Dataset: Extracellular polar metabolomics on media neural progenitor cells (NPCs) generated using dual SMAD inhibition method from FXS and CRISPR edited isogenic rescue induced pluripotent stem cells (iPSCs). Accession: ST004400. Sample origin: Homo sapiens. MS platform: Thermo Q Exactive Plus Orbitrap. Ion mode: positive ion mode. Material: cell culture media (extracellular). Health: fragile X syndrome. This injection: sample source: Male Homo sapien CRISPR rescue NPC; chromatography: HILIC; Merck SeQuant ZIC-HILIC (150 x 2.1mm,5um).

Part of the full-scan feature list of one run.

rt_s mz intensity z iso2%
966 174.149 4.2e4 - -
966 146.137 3.8e4 - -
966 182.117 3.6e4 - -
966 409.912 3.4e4 - -
966 245.113 3.3e4 - -
968 309.129 4.0e4 - -
968 107.070 3.8e4 - -
969 250.051 5.1e4 - -
969 148.087 4.3e4 - -
969 163.075 4.3e4 - -
971 222.181 4.8e4 - -
971 182.129 3.7e4 - -
971 208.133 3.1e4 - -
972 365.206 4.2e4 - -
972 268.116 3.5e4 - -
972 329.955 3.0e4 - -
974 212.103 5.1e4 - -
974 180.044 3.9e4 - -
975 174.160 3.8e4 - -
975 121.076 3.2e4 - -
977 117.066 4.5e4 - -
977 149.060 3.7e4 - -
977 199.000 3.5e4 - -
977 130.123 3.3e4 - -
980 285.180 3.0e4 - -
981 91.054 9.7e4 - -
981 234.185 3.6e4 - -
982 241.179 3.1e4 - -
